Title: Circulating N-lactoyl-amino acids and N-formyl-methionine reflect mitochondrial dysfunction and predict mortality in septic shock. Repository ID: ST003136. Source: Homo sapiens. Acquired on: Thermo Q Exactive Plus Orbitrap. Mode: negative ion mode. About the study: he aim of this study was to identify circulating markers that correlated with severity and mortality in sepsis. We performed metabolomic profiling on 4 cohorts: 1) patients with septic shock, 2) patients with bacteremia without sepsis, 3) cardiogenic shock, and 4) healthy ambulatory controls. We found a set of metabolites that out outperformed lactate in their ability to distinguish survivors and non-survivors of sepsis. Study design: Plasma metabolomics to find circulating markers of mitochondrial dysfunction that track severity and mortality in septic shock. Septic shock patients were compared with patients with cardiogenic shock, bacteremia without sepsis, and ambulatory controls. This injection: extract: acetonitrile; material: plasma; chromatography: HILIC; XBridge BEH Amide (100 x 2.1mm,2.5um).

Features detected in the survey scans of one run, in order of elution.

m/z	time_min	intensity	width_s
200.104	3.30	5.6e4	8
465.249	3.32	4.9e5	12
173.057	3.32	4.6e5	12
220.971	3.32	4.0e5	15
174.964	3.32	3.0e5	8
135.045	3.32	2.9e5	12
163.040	3.32	2.6e5	12
304.130	3.32	2.5e5	24
201.035	3.32	2.4e5	7
258.992	3.32	2.4e5	13
190.054	3.32	2.3e5	10
419.221	3.32	2.2e5	12
260.140	3.32	2.0e5	25
289.107	3.32	1.6e5	8
386.065	3.32	1.6e5	19
172.098	3.32	1.6e5	9
371.105	3.32	1.5e5	13
134.865	3.32	1.5e5	42
249.088	3.32	1.4e5	16
166.984	3.32	1.2e5	16
175.001	3.32	1.2e5	13
271.041	3.32	1.2e5	12
184.005	3.32	1.1e5	5
292.071	3.32	1.0e5	9
176.961	3.32	1.0e5	7
178.034	3.32	8.2e4	9
220.061	3.32	6.6e4	14
217.016	3.32	6.6e4	11
112.896	3.32	6.4e4	18
259.130	3.32	6.2e4	8
138.056	3.32	6.1e4	7
221.053	3.32	6.0e4	12
113.036	3.32	5.1e4	26
199.038	3.33	6.8e5	7
164.058	3.33	6.1e5	7
214.997	3.33	5.9e5	14
209.033	3.33	5.2e5	9
211.049	3.33	4.7e5	8
495.297	3.33	3.3e5	20
315.042	3.33	3.1e5	16
132.868	3.33	2.9e5	47
211.031	3.33	1.7e5	8
200.035	3.33	1.7e5	5
312.909	3.33	1.6e5	21
213.046	3.33	1.6e5	8
222.968	3.33	1.5e5	16
343.995	3.33	1.4e5	16
140.986	3.33	1.1e5	15
277.089	3.33	9.7e4	7
251.945	3.33	9.2e4	27
252.124	3.33	8.7e4	7
134.037	3.33	7.7e4	9
133.014	3.33	6.8e4	11
250.982	3.33	5.1e4	8
208.935	3.35	6.5e5	11
346.092	3.35	6.3e5	8
252.942	3.35	4.6e5	25
330.919	3.35	4.2e5	19
509.276	3.35	2.6e5	20
210.932	3.35	2.2e5	13
367.055	3.35	2.1e5	9
254.939	3.35	1.9e5	28
276.978	3.35	1.8e5	16
142.999	3.35	1.1e5	15
234.931	3.35	1.1e5	24
159.041	3.35	8.9e4	8
209.934	3.35	8.5e4	6
278.975	3.35	8.5e4	12
329.923	3.35	8.3e4	19
528.264	3.35	7.7e4	9
331.078	3.35	6.9e4	9
369.052	3.35	5.9e4	7
310.116	3.37	4.5e5	9
216.993	3.37	2.1e5	14
96.960	3.37	4.9e4	14
276.055	3.41	5.4e5	11
305.099	3.41	2.2e5	8
282.052	3.41	1.9e5	9
385.028	3.41	1.7e5	8
187.019	3.41	1.5e5	12
253.019	3.41	1.1e5	21
263.628	3.41	1.1e5	13
70.265	3.41	7.3e4	8
387.025	3.41	7.0e4	6
288.084	3.41	6.8e4	6
162.042	3.41	5.9e4	13
325.062	3.41	5.0e4	6
185.022	3.43	3.9e5	13
235.049	3.43	8.1e4	8
195.010	3.43	7.2e4	8
295.808	3.43	5.1e4	20
199.072	3.43	4.7e4	7
114.031	3.45	2.8e5	8
193.013	3.45	2.3e5	10
362.157	3.45	9.4e4	6
169.062	3.45	5.5e4	7
97.005	3.47	1.5e5	10
248.023	3.49	1.0e6	12
137.036	3.49	3.8e5	11
293.055	3.49	1.3e5	8
838.671	3.49	4.8e4	12
151.040	3.51	2.8e5	28
258.921	3.51	2.0e5	27
217.062	3.51	7.4e4	14
276.932	3.51	7.4e4	21
619.289	3.53	2.1e5	6
411.108	3.53	2.1e5	8
599.320	3.53	1.3e5	5
172.958	3.53	6.9e4	19
368.102	3.55	8.5e4	12
597.305	3.55	6.3e4	6
348.120	3.55	5.6e4	8
413.105	3.55	5.5e4	7
198.954	3.57	7.9e5	26
595.289	3.57	1.3e5	5
332.077	3.57	8.1e4	7
239.060	3.57	7.4e4	7
280.052	3.57	6.9e4	7
199.170	3.57	5.7e4	24
173.968	3.57	4.9e4	15
235.014	3.57	4.7e4	5
72.993	3.59	2.8e5	42
195.976	3.59	2.6e5	28
344.157	3.59	2.3e5	5
278.055	3.59	1.7e5	8
336.160	3.59	1.3e5	11
529.193	3.59	1.3e5	6
324.136	3.59	1.1e5	26
269.051	3.59	1.1e5	10
199.954	3.59	9.2e4	23
204.030	3.59	8.3e4	8
329.483	3.59	6.2e4	8
200.031	3.59	5.8e4	14
118.059	3.59	5.4e4	19
479.229	3.61	2.8e5	5
370.159	3.61	2.5e5	6
156.067	3.61	1.9e5	21
505.033	3.61	1.4e5	6
195.114	3.61	1.3e5	8
165.077	3.61	1.3e5	8
251.040	3.61	1.3e5	12
216.029	3.61	1.2e5	8
293.066	3.61	1.1e5	8
526.248	3.61	9.2e4	6
944.012	3.61	5.1e4	10
945.010	3.61	4.9e4	12
218.026	3.61	4.9e4	5
243.135	3.63	9.6e5	8
116.035	3.63	9.1e5	7
145.051	3.63	3.1e5	7
262.620	3.63	2.7e5	6
479.171	3.63	1.4e5	7
106.923	3.63	8.5e4	15
257.925	3.63	4.9e4	17
128.035	3.65	9.9e5	7
139.985	3.65	8.9e5	8
263.628	3.65	8.8e5	5
199.038	3.65	5.7e5	19
350.088	3.65	5.6e5	10
528.264	3.65	5.2e5	5
131.035	3.65	5.1e5	7
87.973	3.65	4.4e5	26
252.088	3.65	4.3e5	7
89.970	3.65	2.7e5	26
193.979	3.65	2.1e5	26
167.035	3.65	1.9e5	9
197.973	3.65	1.3e5	19
352.155	3.65	1.3e5	8
295.129	3.65	1.1e5	6
267.035	3.65	9.3e4	13
109.041	3.65	5.0e4	21
126.987	3.67	5.0e5	9
134.013	3.67	3.4e5	9
611.380	3.67	1.9e5	6
136.009	3.67	1.9e5	5
98.036	3.67	1.8e5	9
197.958	3.67	1.7e5	28
335.135	3.67	1.4e5	11
695.331	3.67	9.4e4	4
838.005	3.67	9.1e4	18
282.252	3.67	6.9e4	10
293.114	3.69	1.3e6	6
302.114	3.69	9.8e5	5
72.943	3.69	9.3e5	25
70.946	3.69	9.1e5	26
142.973	3.69	5.1e5	25
245.093	3.69	5.1e5	5
168.030	3.69	4.5e5	5
219.114	3.69	4.4e5	5
288.779	3.69	2.3e5	18
112.015	3.69	2.3e5	12
335.102	3.69	1.4e5	8
253.218	3.69	1.3e5	18
88.041	3.69	1.2e5	19
108.920	3.69	1.2e5	18
287.078	3.69	1.2e5	5
121.033	3.69	1.1e5	7
291.210	3.69	9.4e4	7
99.926	3.69	9.0e4	24
694.001	3.69	7.2e4	9
